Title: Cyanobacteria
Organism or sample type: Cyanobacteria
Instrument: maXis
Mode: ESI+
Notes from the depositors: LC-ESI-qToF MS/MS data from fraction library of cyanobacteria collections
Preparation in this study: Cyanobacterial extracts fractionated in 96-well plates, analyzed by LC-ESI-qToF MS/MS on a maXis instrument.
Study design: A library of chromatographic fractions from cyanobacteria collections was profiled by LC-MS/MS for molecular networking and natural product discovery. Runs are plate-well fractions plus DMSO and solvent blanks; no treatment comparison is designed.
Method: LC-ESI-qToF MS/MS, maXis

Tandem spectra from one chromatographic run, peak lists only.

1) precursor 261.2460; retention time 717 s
161.091(52); 180.106(55); 180.993(43); 188.988(47); 190.979(48); 231.941(41); 259.030(100); 259.075(42); 259.112(49); 259.270(43)

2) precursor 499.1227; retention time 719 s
158.992(12); 226.992(100); 227.996(7); 229.005(3); 294.993(5); 362.992(25); 430.993(4); 495.655(7); 496.392(4); 496.659(6); 497.416(6)

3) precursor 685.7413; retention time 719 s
109.080(22); 142.974(25); 150.157(25); 158.990(39); 226.993(25); 252.314(23); 265.262(22); 271.020(21); 273.183(23); 327.300(28); 362.985(22); 379.989(24); 394.402(23); 407.303(30); 422.323(28); 430.996(22); 446.418(21); 446.952(21); 447.988(27); 455.393(22); 486.448(23); 498.988(21); 614.460(26); 621.524(23); 667.885(29); 668.749(22); 682.571(26); 683.558(100)

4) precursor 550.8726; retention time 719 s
126.160(69); 169.146(85); 186.110(85); 226.999(67); 267.201(69); 271.233(83); 326.389(83); 327.285(69); 344.262(77); 370.897(92); 413.329(67); 415.079(69); 438.707(77); 454.285(73); 481.344(81); 485.395(81); 497.364(65); 497.420(100); 503.416(77); 541.524(81); 547.707(79); 548.632(71); 548.693(92); 548.935(83); 549.332(69)

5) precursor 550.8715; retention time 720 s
209.088(44); 236.143(59); 250.187(56); 251.249(64); 256.311(60); 298.332(80); 303.285(49); 382.256(55); 435.340(52); 441.364(65); 481.335(84); 482.345(49); 484.306(57); 495.397(55); 528.093(47); 547.573(77); 548.449(100); 548.542(52); 548.575(49); 548.713(47)

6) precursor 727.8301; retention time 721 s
115.112(11); 146.113(8); 158.964(10); 219.133(8); 226.946(21); 270.980(8); 277.134(9); 330.230(10); 355.258(19); 373.277(9); 390.298(8); 413.298(8); 430.913(13); 481.329(12); 513.969(9); 592.807(10); 660.910(8); 665.574(8); 679.626(9); 685.432(100); 686.440(48); 687.445(15); 719.953(9); 724.600(22); 725.508(8); 725.547(11); 725.616(12); 725.699(8)

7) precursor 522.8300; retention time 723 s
184.887(65); 203.220(79); 203.904(58); 218.161(69); 226.948(100); 240.052(64); 244.092(60); 252.882(61); 252.978(75); 265.176(60); 270.317(60); 271.314(77); 283.318(55); 299.789(61); 330.852(61); 332.867(57); 408.453(55); 456.324(73); 457.302(56); 457.817(75); 480.529(58); 485.283(64); 492.537(56); 519.563(100); 520.440(79); 520.595(92); 520.816(66); 521.106(57)

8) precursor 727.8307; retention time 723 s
147.124(9); 158.960(9); 226.946(16); 253.862(9); 288.155(8); 296.946(8); 320.881(10); 329.987(10); 355.259(19); 379.906(8); 382.961(12); 446.234(9); 456.843(8); 470.338(8); 478.508(11); 498.900(9); 524.824(9); 542.563(8); 618.736(9); 661.779(8); 668.584(9); 671.602(19); 685.430(100); 685.707(8); 686.435(32); 687.430(21); 725.529(13); 726.053(9)

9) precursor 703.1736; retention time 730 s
91.022(8); 159.043(35); 208.241(8); 227.062(81); 295.082(18); 363.105(55); 364.112(7); 407.464(8); 420.421(7); 431.126(100); 432.129(12); 437.404(8); 443.482(8); 463.447(10); 495.502(8); 499.145(26); 500.138(13); 501.145(7); 567.168(30); 569.610(8); 607.695(10); 643.121(8); 668.848(7); 699.341(12); 699.862(8); 699.943(9); 700.856(17); 701.111(10)

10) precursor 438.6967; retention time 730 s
189.108(84); 227.077(100); 233.097(82); 357.322(90); 371.348(76); 372.358(61); 399.401(76); 417.318(84); 419.427(86)

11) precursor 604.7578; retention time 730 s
159.037(68); 266.096(43); 295.089(45); 301.327(41); 310.370(57); 337.090(50); 349.424(69); 351.402(43); 405.112(64); 409.250(45); 432.113(45); 470.148(45); 499.155(49); 509.804(68); 523.461(47); 534.834(51); 556.752(62); 566.724(51); 573.644(73); 600.450(76); 601.187(44); 601.738(42); 601.827(53); 601.892(51); 602.657(66); 602.769(100); 602.812(45); 602.896(48)

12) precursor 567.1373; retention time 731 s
88.021(6); 108.015(5); 159.042(32); 227.061(100); 228.075(5); 267.181(5); 275.300(5); 285.048(6); 295.083(17); 296.104(5); 297.864(6); 344.157(5); 363.103(87); 364.108(8); 365.700(6); 400.252(5); 431.123(53); 432.126(8); 457.221(5); 467.526(6); 500.160(5); 510.818(5); 548.866(5); 564.125(6); 564.888(12); 564.931(5); 565.564(5); 565.622(6)

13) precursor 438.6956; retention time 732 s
149.094(80); 199.227(66); 244.087(61); 244.133(95); 252.270(61); 301.316(76); 329.293(69); 329.405(66); 343.673(63); 362.995(100); 371.349(53); 372.353(95); 399.448(75); 435.495(61); 436.407(69)

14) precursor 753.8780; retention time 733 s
122.154(34); 137.123(30); 159.039(54); 180.122(28); 205.185(32); 227.062(100); 243.192(28); 247.022(28); 312.086(30); 337.272(28); 421.132(30); 431.127(55); 449.512(28); 497.549(40); 498.551(44); 548.689(32); 615.780(36); 628.711(30); 685.766(34); 686.932(40); 687.979(30); 688.791(38); 691.761(29); 709.733(48); 710.738(62); 711.718(50); 712.731(50); 750.876(42)

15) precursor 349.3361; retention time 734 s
108.131(40); 133.127(32); 149.096(40); 159.045(45); 203.233(40); 227.063(76); 235.242(35); 247.215(35); 248.223(37); 250.300(40); 265.274(46); 312.718(33); 346.933(48); 347.299(34); 347.346(100); 347.390(48); 347.421(85)

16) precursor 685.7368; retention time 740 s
244.068(49); 363.097(60); 683.764(100)

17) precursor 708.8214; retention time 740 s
148.080(6); 173.175(7); 189.220(6); 190.850(6); 227.061(10); 327.233(6); 355.432(39); 356.432(14); 373.448(6); 410.446(6); 439.415(45); 442.442(6); 495.507(100); 496.513(33); 551.598(60); 552.601(27); 553.605(8); 569.182(6); 607.685(21); 608.689(11); 663.776(83); 664.782(54); 665.781(15); 666.786(8); 669.665(6); 676.786(6); 705.850(7); 706.816(7)

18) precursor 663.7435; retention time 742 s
159.040(11); 227.060(22); 241.223(12); 254.200(15); 299.338(18); 313.802(19); 325.297(13); 353.067(12); 353.436(14); 363.115(31); 363.174(15); 370.138(12); 383.335(27); 384.406(13); 431.122(39); 439.314(11); 439.415(86); 441.427(15); 459.088(11); 495.510(100); 496.514(30); 497.515(12); 551.597(20); 552.613(11); 607.687(40); 609.699(11); 661.820(41); 662.221(13)

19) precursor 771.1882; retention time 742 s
108.132(54); 109.127(14); 111.143(9); 144.133(10); 159.040(42); 227.062(100); 228.065(11); 363.106(45); 431.123(73); 488.589(9); 499.144(61); 500.180(10); 506.297(9); 531.622(10); 545.776(9); 559.523(10); 567.169(34); 593.148(12); 635.194(29); 635.731(11); 637.185(12); 638.236(10); 663.780(9); 701.724(10); 701.840(14); 702.740(9); 732.040(10); 742.231(12)

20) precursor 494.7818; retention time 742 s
159.044(12); 167.132(12); 227.063(100); 257.102(10); 260.908(10); 271.264(13); 293.127(17); 295.079(16); 331.255(10); 363.106(18); 378.114(10); 409.368(11); 425.343(10); 431.134(14); 470.023(7); 492.531(9); 492.751(10); 492.791(6)

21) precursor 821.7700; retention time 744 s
140.121(6); 157.130(7); 157.179(6); 161.143(21); 162.152(11); 211.144(6); 227.012(13); 258.953(6); 271.053(7); 275.190(6); 353.005(7); 363.018(6); 364.011(7); 369.273(6); 431.005(7); 486.900(6); 489.952(6); 523.583(6); 537.481(6); 553.095(6); 556.945(6); 627.665(6); 645.373(6); 685.603(100); 686.608(35); 687.607(9); 701.635(6); 818.701(9)

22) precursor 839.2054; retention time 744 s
158.961(11); 173.077(34); 174.127(7); 175.120(7); 176.123(6); 177.136(11); 178.153(6); 226.950(100); 227.953(10); 294.938(10); 362.920(9); 430.912(18); 465.221(8); 498.899(14); 510.337(7); 566.883(52); 568.896(7); 583.478(6); 634.877(16); 638.493(8); 686.600(7); 700.629(7); 702.858(32); 770.859(9); 771.417(13); 774.428(6); 837.557(7); 837.661(7)

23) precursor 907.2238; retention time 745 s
158.963(12); 226.949(100); 227.960(9); 241.177(20); 243.079(16); 243.169(8); 245.099(34); 246.253(11); 249.150(14); 294.937(15); 347.184(9); 362.918(27); 430.906(18); 498.901(19); 529.159(9); 566.893(29); 567.890(10); 569.494(9); 634.876(36); 635.877(13); 702.846(36); 770.848(22); 774.833(8); 838.865(15); 839.495(12); 886.546(8); 903.608(18); 905.623(10)

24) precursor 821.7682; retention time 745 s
150.092(5); 161.081(6); 161.104(18); 162.125(17); 163.117(5); 165.134(6); 226.948(9); 265.965(7); 366.815(5); 426.927(5); 446.886(5); 471.405(5); 472.905(6); 497.297(5); 514.857(5); 515.883(6); 556.867(5); 566.938(6); 584.897(6); 591.470(5); 621.398(6); 685.430(100); 685.510(5); 686.439(29); 687.433(6); 731.526(5); 753.409(7); 772.840(6)

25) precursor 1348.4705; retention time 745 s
211.045(4); 227.958(3); 430.904(3); 466.832(4); 566.874(5); 624.850(4); 634.865(3); 641.831(3); 665.491(4); 673.554(3); 685.431(100); 686.434(42); 687.448(5); 688.448(5); 701.403(3); 882.853(3); 1032.875(4); 1146.439(3); 1325.130(3); 1338.237(3); 1345.212(3)

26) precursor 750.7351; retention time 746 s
173.159(3); 226.952(5); 362.925(4); 415.218(3); 419.258(4); 419.751(3); 495.272(4); 521.225(3); 549.516(4); 653.319(6); 664.462(4); 685.433(72); 686.439(29); 687.438(4); 695.346(7); 696.353(4); 709.173(3); 709.379(100); 710.380(49); 710.515(3); 710.576(4); 711.379(59); 712.388(23); 713.383(4); 726.444(4); 746.846(9); 747.631(3); 748.589(4)

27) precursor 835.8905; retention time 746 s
135.092(6); 158.964(14); 160.952(6); 171.063(6); 173.079(61); 175.123(25); 176.144(7); 177.133(6); 179.117(8); 226.950(100); 227.956(8); 292.924(7); 300.158(7); 314.956(6); 321.862(6); 376.232(6); 396.895(7); 429.910(8); 430.918(32); 498.891(15); 566.888(37); 608.756(6); 634.876(23); 637.479(7); 702.859(22); 704.882(7); 770.843(11); 832.595(9)

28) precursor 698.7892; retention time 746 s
147.121(11); 158.182(9); 158.965(8); 226.950(100); 226.996(10); 265.135(8); 292.305(10); 294.941(12); 312.295(8); 362.924(28); 420.226(8); 430.913(49); 474.392(8); 483.804(8); 498.904(29); 499.907(8); 553.353(9); 556.864(9); 566.565(9); 566.892(33); 597.395(12); 608.398(13); 634.889(10); 694.938(9); 695.426(10); 695.493(15); 695.581(13); 696.402(8)

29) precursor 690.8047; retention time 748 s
125.054(4); 138.142(5); 145.010(6); 158.964(5); 226.949(4); 252.881(4); 265.989(5); 283.990(5); 321.165(5); 461.322(12); 462.053(5); 464.237(4); 488.781(5); 519.366(6); 538.929(6); 551.240(4); 554.872(5); 621.444(4); 623.331(5); 624.842(5); 663.450(6); 673.713(6); 674.446(5); 686.441(7); 687.383(10); 687.442(100); 687.553(5); 688.450(26)

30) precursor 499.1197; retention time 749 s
158.962(17); 184.890(6); 226.832(6); 226.950(100); 227.021(6); 227.954(21); 263.125(8); 294.936(22); 362.925(21); 363.005(7); 363.950(6); 430.114(6); 430.918(6); 452.480(6); 463.282(11); 495.577(6); 496.342(6); 496.572(5); 496.820(5); 497.316(7); 497.350(5); 497.398(7); 497.482(5)

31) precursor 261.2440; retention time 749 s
158.050(61); 178.984(53); 259.026(100); 259.172(47)

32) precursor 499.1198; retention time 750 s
158.965(19); 226.951(100); 227.953(7); 294.937(9); 362.927(15); 430.913(7); 497.569(4)

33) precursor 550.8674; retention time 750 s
158.967(68); 186.084(74); 226.949(50); 240.259(53); 241.294(50); 280.107(51); 298.350(57); 302.861(53); 309.298(53); 327.126(58); 464.523(54); 465.525(53); 469.285(47); 470.234(53); 481.201(47); 481.262(53); 506.573(50); 508.553(100); 510.360(47); 520.575(49); 534.395(66); 534.510(51); 535.660(59); 546.952(47); 547.855(70); 548.334(49); 548.530(59); 548.596(54)
